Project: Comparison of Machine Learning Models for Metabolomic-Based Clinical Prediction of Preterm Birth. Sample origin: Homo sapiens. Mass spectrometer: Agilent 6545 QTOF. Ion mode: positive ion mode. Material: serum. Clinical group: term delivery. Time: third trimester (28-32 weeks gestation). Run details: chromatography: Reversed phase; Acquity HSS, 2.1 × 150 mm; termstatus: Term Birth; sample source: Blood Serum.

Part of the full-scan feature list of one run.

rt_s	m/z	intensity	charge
76	219.017	8.5e2	-
76	230.111	7.8e2	-
76	98.096	7.2e2	-
76	316.135	2.5e3	1
76	89.070	2.5e3	-
76	242.100	2.5e3	-
76	305.119	1.6e3	-
76	263.109	1.1e3	-
76	405.025	1.1e3	-
76	337.145	1.0e3	-
76	258.130	1.0e3	-
76	245.063	8.2e2	-
76	366.113	7.2e2	-
77	214.068	5.5e3	-
77	236.998	2.6e3	-
77	247.078	1.8e3	-
77	209.089	1.8e3	-
77	269.185	1.5e3	-
77	184.058	1.5e3	-
77	323.027	1.2e3	-
77	307.185	8.7e2	-
77	282.094	7.6e2	-
77	221.032	4.1e3	-
77	245.099	3.7e3	-
77	150.018	2.4e3	-
77	242.138	1.8e3	-
77	174.991	1.6e3	-
77	233.099	1.5e3	-
77	170.012	9.0e2	-
77	365.140	8.6e2	-
77	124.507	7.7e2	-
77	226.044	9.4e2	-
77	175.047	8.6e2	-
78	162.017	1.2e3	-
78	195.073	8.6e2	-
78	159.063	3.4e3	-
78	226.068	8.2e2	-
78	138.052	2.6e3	-
79	327.190	1.1e3	1
79	159.027	3.4e3	-
79	186.074	1.6e3	-
79	234.999	1.0e3	-
79	110.975	7.3e2	-
80	193.974	1.4e3	-
80	176.065	1.1e3	-
80	357.006	1.0e3	-
80	337.040	2.8e3	-
80	213.036	2.8e3	-
80	244.993	3.9e3	-
80	173.078	2.9e3	-
80	176.029	1.1e3	-
80	161.030	7.5e2	-
81	135.052	8.5e2	-
82	244.080	1.0e3	-
82	104.039	7.6e2	-
82	201.073	2.2e3	-
83	167.079	1.6e3	-
83	215.069	2.5e3	-
83	224.127	8.6e2	-
83	114.025	8.3e2	-
84	143.117	7.7e2	-
84	259.024	1.2e3	-
85	112.530	2.3e3	-
85	192.979	2.9e3	-
85	228.083	2.7e3	-
85	286.043	8.3e2	-
86	112.990	1.6e3	-
86	269.053	2.8e3	-
86	223.049	8.1e2	-
86	188.000	1.8e3	-
86	219.017	1.1e3	-
86	238.012	8.2e2	-
86	85.498	8.0e2	-
87	133.033	5.6e3	-
87	86.517	2.6e3	-
87	137.019	1.3e3	-
87	311.065	7.4e2	-
87	191.971	8.7e2	-
87	163.017	7.9e2	-
87	225.059	7.8e2	-
87	117.054	1.3e3	-
87	94.504	1.0e3	-
87	102.012	8.9e2	-
88	66.004	2.5e3	-
89	175.059	1.0e3	-
89	97.969	1.2e3	-
90	249.027	1.7e3	-
90	208.058	7.7e2	-
90	186.073	1.1e3	-
90	183.113	7.9e2	-
91	162.998	1.1e3	-
91	327.190	1.0e3	-
91	261.093	4.9e3	-
91	201.030	1.9e3	-
91	176.029	1.2e3	-
91	251.074	8.7e2	-
92	250.104	3.3e3	1
92	262.096	1.8e3	-
92	327.095	9.8e2	-
92	154.084	3.6e3	-
92	316.135	2.4e3	-
92	228.123	7.7e2	-
93	176.066	5.9e3	1
93	191.023	1.1e3	-
93	232.026	7.6e2	-
93	216.054	1.3e3	-
94	210.073	1.1e3	-
94	152.031	9.3e2	-
94	258.096	8.2e2	-
94	102.127	8.1e2	-
95	163.047	3.2e3	-
95	109.076	2.9e3	-
95	86.060	1.3e3	-
95	100.075	1.0e3	-
96	190.107	8.7e2	-
96	242.099	1.1e3	-
97	182.079	2.1e3	-
97	260.112	1.9e3	-
97	183.085	1.6e3	-
97	155.118	1.3e3	-
98	167.079	1.7e3	-
98	98.059	1.0e3	-
98	251.135	1.0e3	-
98	252.089	9.1e2	-
99	124.075	2.2e3	-
100	241.068	2.9e3	-
101	204.123	2.8e3	-
101	150.052	2.5e3	-
101	203.088	2.0e3	-
101	245.099	3.4e3	-
101	240.083	1.0e3	-
101	182.985	1.4e3	-
101	225.122	1.1e3	-
101	164.107	8.2e2	-
102	153.065	5.2e3	1
102	201.073	2.4e3	-
102	129.065	8.4e2	-
102	247.104	7.4e2	-
102	141.958	5.3e3	-
102	203.052	2.3e3	-
103	185.078	3.2e3	-
103	200.128	1.8e3	-
103	88.075	1.7e3	-
103	98.025	9.4e2	-
103	96.044	9.0e2	-
104	165.063	1.5e3	-
104	152.069	4.5e3	-
104	162.036	2.5e3	-
104	146.117	1.3e3	-
104	179.079	9.4e2	-
104	323.064	9.2e2	-
105	175.059	4.5e3	-
105	184.058	2.0e3	-
105	226.143	1.0e3	-
105	183.062	9.4e2	-
106	237.034	2.6e3	-
106	314.119	1.1e3	-
106	238.105	7.5e2	-
106	113.963	5.4e3	-
106	219.053	2.1e3	-
106	190.045	1.8e3	-
106	170.078	1.3e3	-
106	135.101	8.4e2	-
106	107.541	1.3e3	-
107	269.030	3.7e3	1
107	327.094	1.2e3	-
107	277.094	1.2e3	-
107	253.066	1.0e3	-
107	130.047	7.8e2	-
107	521.087	7.5e2	-
107	133.051	3.9e3	-
107	247.048	3.3e3	-
107	275.047	3.2e3	-
107	395.058	3.1e3	1
107	184.028	2.4e3	-
107	72.937	2.3e3	-
107	87.028	1.1e3	-
107	143.001	1.1e3	-
107	281.053	1.0e3	-
107	258.118	1.0e3	-
107	233.059	7.8e2	-
107	373.076	7.6e2	-
107	351.095	7.4e2	-
107	288.074	7.3e2	-
107	225.054	7.3e2	-
107	241.026	7.3e2	-
107	131.001	5.9e3	-
107	166.017	3.1e3	-
107	361.077	3.0e3	-
107	97.991	2.2e3	-
107	155.068	2.1e3	-
107	293.053	1.8e3	-
107	303.035	1.2e3	-
107	221.060	7.7e2	-
107	262.013	7.5e2	-
107	127.036	7.3e2	-
108	203.138	3.8e3	1
108	193.997	2.0e3	-
108	69.033	1.7e3	-
108	56.964	1.5e3	-
